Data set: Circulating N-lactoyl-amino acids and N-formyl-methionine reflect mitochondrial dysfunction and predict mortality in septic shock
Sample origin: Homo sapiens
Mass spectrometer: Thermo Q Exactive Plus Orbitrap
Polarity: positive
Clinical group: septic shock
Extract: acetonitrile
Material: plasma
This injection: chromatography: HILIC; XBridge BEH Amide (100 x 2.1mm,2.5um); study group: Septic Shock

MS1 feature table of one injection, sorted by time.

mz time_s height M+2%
161.092 255 5.7e4 -
115.087 256 1.1e6 -
353.219 256 1.1e6 -
314.181 256 1.0e6 -
101.105 256 5.4e5 -
100.992 256 5.1e5 -
297.154 256 3.8e5 -
103.050 256 2.0e5 -
686.796 256 1.8e5 -
773.396 256 1.4e5 -
235.092 256 1.4e5 -
190.107 256 1.4e5 -
558.856 256 1.0e5 -
295.920 256 1.0e5 -
88.869 256 8.3e4 -
393.129 256 8.1e4 -
104.881 256 7.2e4 -
86.426 258 1.0e6 -
815.816 258 7.8e5 -
132.066 258 5.7e5 -
558.882 258 5.4e5 -
90.055 258 4.0e5 -
705.433 258 3.5e5 -
198.719 258 3.5e5 -
313.931 258 3.4e5 -
818.888 258 3.3e5 -
92.877 258 3.0e5 -
386.983 258 2.2e5 -
331.941 258 1.7e5 -
194.462 258 1.5e5 -
386.947 258 1.4e5 -
775.847 258 1.4e5 -
266.106 258 1.3e5 -
890.917 258 1.0e5 -
422.812 258 1.0e5 -
693.332 258 1.0e5 -
86.650 258 9.3e4 -
423.796 258 8.8e4 -
93.065 258 8.7e4 -
198.970 258 8.0e4 -
92.989 258 6.4e4 -
448.113 258 6.1e4 -
228.232 258 5.7e4 -
121.028 259 1.1e6 -
245.077 259 9.2e5 -
380.095 259 4.8e5 -
414.053 259 3.8e5 -
822.921 259 3.3e5 -
339.191 259 3.2e5 -
891.943 259 3.2e5 -
837.892 259 2.7e5 -
200.092 259 2.6e5 -
209.056 259 2.4e5 -
337.142 259 2.3e5 -
581.122 259 2.1e5 -
230.139 259 2.1e5 -
659.804 259 1.9e5 -
100.991 259 1.8e5 -
184.528 259 1.6e5 -
618.384 259 1.6e5 -
898.936 259 1.5e5 -
370.064 259 1.5e5 -
285.936 259 1.4e5 -
531.894 259 1.4e5 -
416.166 259 1.3e5 -
255.123 259 1.3e5 -
286.060 259 1.1e5 -
384.223 259 1.1e5 -
532.117 259 1.0e5 -
801.846 259 1.0e5 -
795.638 259 9.8e4 -
155.045 259 9.6e4 -
364.142 259 7.2e4 -
286.115 259 7.1e4 -
413.070 259 6.3e4 -
179.045 259 6.2e4 -
438.270 259 5.2e4 -
115.087 260 1.3e6 -
275.110 260 6.8e5 -
263.139 260 6.2e5 -
267.059 260 3.9e5 -
255.134 260 3.2e5 -
126.012 260 2.0e5 -
69.998 260 1.7e5 -
352.053 260 1.5e5 -
368.048 260 1.4e5 -
96.081 260 1.3e5 -
598.089 260 1.1e5 -
303.170 260 8.2e4 -
97.076 260 8.1e4 -
205.061 260 8.0e4 -
279.159 260 7.0e4 -
128.107 260 6.9e4 -
478.197 260 6.3e4 -
314.147 260 6.3e4 -
199.180 260 6.2e4 -
114.055 261 8.7e5 -
677.337 261 3.3e5 -
324.058 261 3.0e5 -
244.064 261 1.8e5 -
167.027 261 1.8e5 -
210.020 261 1.2e5 -
156.022 261 1.2e5 -
159.076 261 9.2e4 -
546.254 261 8.9e4 -
174.112 261 8.7e4 -
400.269 261 8.5e4 -
699.322 261 5.7e4 -
123.055 261 5.6e4 -
214.090 261 5.5e4 -
242.100 262 1.1e6 -
88.076 262 6.7e5 -
226.128 262 4.2e5 -
610.360 262 2.9e5 -
233.113 262 2.5e5 -
163.096 262 2.1e5 -
627.340 262 1.6e5 -
615.373 262 1.5e5 -
403.320 262 1.3e5 -
385.310 262 9.0e4 -
247.106 262 8.6e4 -
159.113 262 7.7e4 -
948.948 262 7.6e4 -
158.129 262 6.0e4 -
454.096 262 6.0e4 -
115.070 262 5.9e4 -
231.084 263 9.5e5 -
321.181 263 5.0e5 -
304.161 263 3.1e5 -
152.071 263 2.6e5 -
340.196 263 2.6e5 -
632.399 263 2.6e5 -
279.134 263 1.9e5 -
237.087 263 1.8e5 -
135.044 263 1.5e5 -
124.076 263 1.4e5 -
408.180 263 1.0e5 -
134.118 263 1.0e5 -
203.116 263 9.8e4 -
224.100 263 6.1e4 -
97.040 263 6.0e4 -
392.288 263 5.8e4 -
142.123 263 5.1e4 -
100.993 265 9.8e5 -
159.149 265 7.4e5 -
160.097 265 7.3e5 -
221.092 265 5.8e5 -
274.165 265 2.3e5 -
140.038 265 2.1e5 -
452.275 265 2.0e5 -
291.191 265 1.3e5 -
292.174 265 8.6e4 -
760.583 265 5.5e4 -
319.165 265 5.4e4 -
348.238 266 1.2e6 -
80.049 266 5.2e5 -
144.066 266 4.0e5 -
86.099 266 3.9e5 -
133.099 266 3.7e5 -
86.099 266 3.0e5 -
908.995 266 2.3e5 -
86.100 266 1.7e5 -
275.124 266 1.7e5 -
248.043 266 1.3e5 -
86.123 266 1.1e5 -
115.075 266 8.2e4 -
98.060 266 7.8e4 -
257.113 266 6.7e4 -
479.242 266 6.6e4 -
284.064 266 6.3e4 -
221.045 267 6.7e5 -
158.081 267 4.7e5 -
188.128 267 3.0e5 -
205.155 267 2.7e5 -
475.247 267 2.4e5 -
156.065 267 2.1e5 -
455.286 267 2.0e5 -
140.071 267 1.8e5 -
87.093 267 1.8e5 -
337.176 267 1.3e5 -
176.066 267 1.2e5 -
171.113 267 1.1e5 -
324.192 267 1.0e5 -
392.095 267 9.6e4 -
215.103 267 8.9e4 -
408.069 267 7.1e4 -
237.019 267 7.0e4 -
156.077 267 6.0e4 -
122.063 267 5.9e4 -
135.080 267 5.9e4 -
176.092 267 5.4e4 -
197.001 267 5.2e4 -
88.076 268 1.2e6 -
186.112 268 1.1e6 -
148.097 268 8.0e5 -
182.081 268 4.6e5 -
302.196 268 3.4e5 -
164.071 268 3.2e5 -
242.113 268 9.1e4 -
919.885 268 7.6e4 -
